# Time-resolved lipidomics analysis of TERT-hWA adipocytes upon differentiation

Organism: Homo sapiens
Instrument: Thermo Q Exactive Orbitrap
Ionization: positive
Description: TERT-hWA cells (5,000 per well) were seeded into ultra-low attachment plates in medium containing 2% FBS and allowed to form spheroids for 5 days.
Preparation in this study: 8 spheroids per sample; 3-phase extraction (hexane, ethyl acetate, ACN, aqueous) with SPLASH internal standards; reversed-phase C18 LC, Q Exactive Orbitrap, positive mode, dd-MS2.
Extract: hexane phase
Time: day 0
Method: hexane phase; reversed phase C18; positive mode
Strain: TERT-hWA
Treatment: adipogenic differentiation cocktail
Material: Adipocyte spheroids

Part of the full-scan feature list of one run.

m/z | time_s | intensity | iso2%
385.2928 | 1475 | 5.2e4 | -
974.8147 | 1478 | 5.2e4 | -
322.2956 | 1481 | 5.3e4 | -
845.8014 | 1481 | 4.8e4 | -
351.1783 | 1483 | 6.2e4 | -
305.2458 | 1483 | 5.5e4 | -
300.2538 | 1483 | 5.2e4 | -
322.2229 | 1483 | 4.8e4 | -
400.2491 | 1483 | 4.7e4 | -
736.5445 | 1483 | 4.6e4 | -
375.2143 | 1483 | 4.5e4 | -
274.1714 | 1486 | 5.8e4 | -
628.1944 | 1486 | 5.1e4 | -
954.7567 | 1486 | 4.7e4 | -
288.2173 | 1489 | 6.5e4 | -
934.8807 | 1489 | 6.5e4 | -
295.1902 | 1489 | 5.6e4 | -
367.2104 | 1489 | 4.1e4 | -
348.2023 | 1491 | 5.7e4 | -
257.2116 | 1491 | 4.4e4 | -
273.1390 | 1494 | 5.4e4 | -
344.0352 | 1494 | 4.5e4 | -
405.2642 | 1497 | 5.1e4 | -
329.2307 | 1497 | 5.1e4 | -
328.2485 | 1497 | 4.8e4 | -
257.1748 | 1499 | 4.9e4 | -
463.1318 | 1499 | 4.7e4 | -
833.2427 | 1499 | 4.5e4 | -
635.8808 | 1502 | 5.7e4 | -
516.4270 | 1502 | 5.0e4 | -
359.8592 | 1502 | 4.8e4 | -
562.5208 | 1505 | 6.3e4 | -
330.2641 | 1505 | 5.9e4 | -
310.2008 | 1505 | 5.6e4 | -
488.9563 | 1507 | 8.0e4 | -
367.2101 | 1507 | 5.8e4 | -
391.2642 | 1507 | 4.7e4 | -
310.9134 | 1507 | 4.6e4 | -
399.2501 | 1507 | 4.6e4 | -
686.4402 | 1507 | 4.4e4 | -
346.0321 | 1510 | 5.0e4 | -
908.8656 | 1513 | 1.1e5 | -
327.3820 | 1513 | 5.8e4 | -
394.3014 | 1513 | 5.4e4 | -
606.7881 | 1513 | 5.2e4 | -
305.2457 | 1515 | 5.1e4 | -
670.8382 | 1518 | 5.6e4 | -
513.3718 | 1520 | 1.1e5 | -
680.8672 | 1520 | 6.8e4 | -
751.5630 | 1520 | 5.0e4 | -
281.2112 | 1520 | 4.2e4 | -
666.6879 | 1523 | 5.9e4 | -
498.4008 | 1523 | 4.5e4 | -
290.2774 | 1523 | 4.4e4 | -
371.8852 | 1526 | 5.1e4 | -
338.3422 | 1528 | 5.0e4 | -
288.2172 | 1531 | 6.0e4 | -
460.3066 | 1531 | 5.1e4 | -
559.5186 | 1531 | 4.9e4 | -
886.7688 | 1531 | 4.5e4 | -
283.1756 | 1534 | 6.8e4 | -
419.3524 | 1534 | 5.6e4 | -
323.1823 | 1534 | 4.7e4 | -
276.1446 | 1536 | 5.7e4 | -
279.1940 | 1539 | 5.3e4 | -
334.8374 | 1539 | 5.2e4 | -
336.2383 | 1539 | 4.2e4 | -
263.1636 | 1542 | 4.3e4 | -
267.2686 | 1544 | 4.9e4 | -
310.9134 | 1544 | 4.5e4 | -
286.1653 | 1547 | 4.8e4 | -
328.2486 | 1547 | 4.7e4 | -
257.2115 | 1547 | 4.4e4 | -
258.2069 | 1547 | 4.3e4 | -
272.2588 | 1550 | 5.4e4 | -
399.2499 | 1550 | 5.2e4 | -
353.2301 | 1550 | 5.1e4 | -
405.3002 | 1550 | 4.3e4 | -
585.4776 | 1552 | 4.6e4 | -
762.8210 | 1555 | 5.5e4 | -
312.3629 | 1555 | 5.4e4 | -
606.7881 | 1555 | 5.3e4 | -
409.9183 | 1555 | 5.1e4 | -
385.1542 | 1555 | 5.1e4 | -
299.1850 | 1555 | 4.3e4 | -
341.9301 | 1558 | 4.6e4 | -
563.8223 | 1560 | 6.2e4 | -
284.3315 | 1560 | 5.6e4 | -
289.1779 | 1560 | 5.2e4 | -
463.1315 | 1566 | 5.6e4 | -
273.1390 | 1566 | 5.2e4 | -
355.2819 | 1568 | 5.8e4 | -
322.2956 | 1568 | 5.8e4 | -
353.1941 | 1568 | 5.1e4 | -
421.8891 | 1568 | 4.7e4 | -
359.8592 | 1571 | 5.9e4 | -
257.1750 | 1571 | 5.1e4 | -
329.2108 | 1571 | 5.0e4 | -
559.5184 | 1574 | 4.9e4 | -
497.3979 | 1576 | 5.9e4 | -
